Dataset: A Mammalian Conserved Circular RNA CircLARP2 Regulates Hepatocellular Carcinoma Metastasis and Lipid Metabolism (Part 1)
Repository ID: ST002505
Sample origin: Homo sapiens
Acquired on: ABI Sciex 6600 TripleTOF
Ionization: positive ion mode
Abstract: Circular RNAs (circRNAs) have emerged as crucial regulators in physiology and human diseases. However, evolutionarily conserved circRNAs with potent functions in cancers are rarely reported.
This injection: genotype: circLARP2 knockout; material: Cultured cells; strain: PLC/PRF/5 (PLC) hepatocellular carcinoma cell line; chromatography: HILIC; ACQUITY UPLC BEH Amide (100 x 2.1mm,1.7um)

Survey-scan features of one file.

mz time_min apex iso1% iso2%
268.1033 0.81 2.8e7 - -
204.1225 0.82 4.4e7 10 -
218.1381 0.82 2.7e7 11 -
218.2109 0.91 1.9e8 13 1
262.2369 0.91 8.7e7 14 -
246.2420 0.99 3.9e8 15 1
290.2680 0.99 1.1e8 18 2
376.2582 1.01 5.6e7 22 -
227.1538 1.01 4.6e7 17 -
226.1458 1.03 9.5e7 11 1
477.3786 1.03 3.5e7 32 -
225.1378 1.05 4.3e8 13 -
406.3513 1.05 4.0e7 24 -
362.3252 1.10 2.8e8 24 3
384.3072 1.10 3.9e7 22 -
340.2812 1.10 6.8e7 18 -
274.2730 1.12 3.7e9 17 2
318.2991 1.12 1.3e9 19 2
256.2626 1.12 7.9e7 18 -
230.2471 1.17 7.0e7 16 -
290.2680 1.17 4.4e7 18 -
304.2988 1.19 3.6e7 25 -
288.2887 1.19 1.4e8 19 2
390.3565 1.32 1.0e8 22 3
346.3305 1.36 4.0e8 22 2
302.3043 1.38 1.2e9 20 2
372.3098 1.39 3.6e7 21 -
568.3384 1.45 2.8e7 33 -
494.3230 1.50 3.5e7 27 5
316.3203 1.53 4.5e7 20 2
282.2784 1.71 6.0e7 19 2
418.3879 1.72 5.6e7 26 4
374.3618 1.76 1.9e8 24 3
429.2599 1.80 1.2e8 26 4
330.3356 1.82 6.7e8 22 2
530.3463 1.82 3.2e8 35 7
485.2885 1.82 1.2e8 30 7
452.3359 1.82 1.2e8 28 5
400.3410 1.82 1.0e8 26 4
502.3150 1.82 4.1e7 34 7
496.3385 1.86 1.2e8 28 4
507.2706 1.86 7.4e7 31 7
523.2444 1.86 4.9e7 33 7
400.3773 1.88 5.6e7 24 4
357.3548 1.91 3.5e7 - -
522.3543 1.96 2.3e8 29 5
356.3513 1.96 1.5e8 - -
426.3565 1.96 6.9e7 29 4
480.3439 2.10 3.3e7 27 -
280.2629 2.22 4.2e7 19 2
358.3671 2.59 7.4e7 24 3
256.2629 2.77 5.2e7 17 1
282.2783 2.95 3.5e8 19 2
563.5497 2.95 5.3e7 39 9
304.2603 2.95 2.8e7 20 2
413.2649 4.70 3.1e8 27 4
391.2831 4.70 1.5e8 27 4
436.3410 4.70 8.9e7 29 4
454.2917 4.70 5.2e7 26 5
803.5411 4.70 5.1e7 53 16
429.2390 4.70 3.1e7 29 6
338.3406 6.19 3.3e8 25 3
360.3225 6.19 8.5e7 25 3
675.6742 6.22 8.1e7 48 13
697.5236 7.80 6.7e7 43 9
675.5415 7.82 3.5e8 42 10
778.5360 7.85 7.0e7 51 15
678.5048 7.92 4.5e8 41 10
700.4870 7.92 4.9e7 39 10
805.5551 8.00 6.4e7 - -
701.5571 8.05 7.9e8 44 11
804.5516 8.05 1.3e8 - -
723.5392 8.05 1.2e8 45 11
704.5203 8.10 9.7e8 43 11
512.5025 8.10 2.1e8 35 6
726.5025 8.10 7.0e7 41 -
599.5019 8.16 6.5e7 44 11
754.5361 8.18 9.4e7 47 12
575.5021 8.18 2.9e7 37 9
730.5358 8.27 8.6e8 45 12
625.5174 8.28 1.6e8 46 11
394.3458 8.30 1.5e8 30 5
677.5574 8.33 5.1e7 43 11
780.5518 8.34 1.2e8 52 13
692.5208 8.34 4.1e7 38 17
762.5053 8.34 2.8e7 44 14
752.5183 8.40 3.4e7 47 -
711.5395 8.50 5.4e7 43 12
792.5517 8.50 4.1e7 49 14
689.5573 8.51 5.5e8 43 10
692.5206 8.59 2.3e8 41 10
780.5514 8.62 4.1e8 49 14
818.5674 8.62 3.2e7 50 15
1249.7369 8.62 2.8e7 75 30
806.5672 8.73 2.2e8 52 23
664.5259 8.73 4.5e7 41 -
740.5182 8.74 3.1e7 40 11
718.5360 8.76 6.1e8 41 10
756.5516 8.76 3.3e8 46 13
719.5692 8.77 7.8e7 45 14
768.5517 8.81 3.7e7 54 15
1087.6841 8.86 7.4e7 60 21
782.5673 8.87 2.0e8 49 -
690.5409 8.87 4.5e7 41 9
744.5517 8.89 4.0e8 48 13
1024.6757 8.94 4.2e7 59 20
1046.6575 8.94 3.7e7 56 22
794.5669 8.96 4.1e7 52 13
738.5052 8.96 4.0e7 45 -
730.5361 9.02 1.6e8 45 -
764.5206 9.05 5.7e7 47 -
601.5179 9.06 5.9e7 39 10
828.5495 9.06 3.5e7 53 18
651.5329 9.08 4.3e7 44 12
627.5338 9.08 3.5e7 46 9
806.5669 9.09 2.3e9 52 15
1612.1293 9.09 7.2e7 93 60
764.5569 9.12 1.8e8 48 17
1509.1345 9.12 1.0e8 110 50
770.5672 9.12 5.8e7 56 12
725.5549 9.13 5.7e7 41 11
1406.1397 9.15 2.2e8 91 41
1535.1498 9.15 2.9e7 103 55
703.5729 9.16 4.4e9 43 11
1409.1001 9.19 1.6e8 92 43
832.5829 9.21 7.2e8 56 16
1538.1125 9.21 5.2e7 98 48
706.5362 9.22 3.2e9 43 10
1412.0636 9.22 1.8e8 90 44
790.5728 9.22 6.8e7 55 -
728.5192 9.22 3.8e7 41 -
520.5080 9.23 2.9e7 - -
862.6235 9.26 3.2e7 57 25
776.5782 9.26 3.0e7 51 -
1438.0810 9.28 1.2e8 90 46
836.5421 9.29 8.3e7 49 18
577.5178 9.29 4.3e7 52 -
754.5344 9.29 4.0e7 44 -
651.5329 9.29 3.8e7 43 -
603.5335 9.30 7.2e7 44 10
766.5728 9.31 1.3e8 55 13
729.5887 9.31 1.0e8 47 12
732.5518 9.36 7.7e9 44 11
1464.0978 9.36 5.3e8 91 41
627.5335 9.37 2.2e8 43 13
904.5890 9.39 3.0e7 57 20
1514.1142 9.41 6.8e7 82 -
782.5675 9.44 9.3e8 49 14
764.5209 9.44 1.4e8 48 14
1490.1140 9.45 2.2e8 92 43
1540.1302 9.45 7.0e7 87 46
623.5024 9.45 3.1e7 53 14
758.5673 9.49 5.4e9 47 13
1516.1289 9.49 1.5e8 93 46
1566.1457 9.49 3.8e7 98 57
762.5265 9.49 3.8e7 50 -
808.5833 9.52 6.3e8 50 15
577.5180 9.52 5.7e7 44 11
790.5362 9.53 1.5e8 52 16
722.5106 9.53 9.7e7 48 16
649.5180 9.54 3.9e7 52 -
834.5989 9.55 1.2e8 59 18
1522.1187 9.57 3.6e7 101 52
790.5724 9.58 1.1e9 52 14
720.5522 9.58 2.9e8 46 11
1548.1344 9.58 6.2e7 102 52
1463.1509 9.63 3.3e7 - -
705.5889 9.67 9.5e8 45 11
816.5880 9.67 8.7e8 53 -
682.5603 9.67 1.7e8 43 10
540.5340 9.67 1.1e8 43 7
700.5705 9.67 8.9e7 44 10
1543.1486 9.67 8.8e7 50 22
520.5079 9.67 7.1e7 39 3
1574.1501 9.67 4.5e7 95 -
740.5576 9.67 3.4e7 46 -
1464.1621 9.67 3.3e7 36 -
264.2680 9.67 3.2e7 16 -
780.5494 9.67 3.0e7 43 -
820.5821 9.70 4.3e7 52 -
1542.1451 9.71 8.9e7 - -
784.5830 9.73 2.1e9 48 13
690.5055 9.73 1.6e8 43 10
549.4867 9.73 7.9e7 45 10
770.5676 9.73 5.2e7 49 15
1568.1608 9.73 3.8e7 103 54
604.5367 9.73 2.9e7 21 -
740.5209 9.76 2.9e8 46 12
599.5023 9.76 9.2e7 43 9
690.5413 9.77 7.6e8 42 -
792.5881 9.80 1.2e9 52 14
717.5893 9.80 1.2e8 50 12
720.5521 9.81 5.5e8 45 11
716.5208 9.81 2.2e8 41 10
796.5826 9.81 5.1e7 44 15
576.5056 9.81 3.4e7 - -
629.5491 9.84 5.5e7 43 13
818.6037 9.85 7.4e8 53 15
834.5989 9.85 1.4e8 50 17
625.5178 9.85 1.1e8 38 9
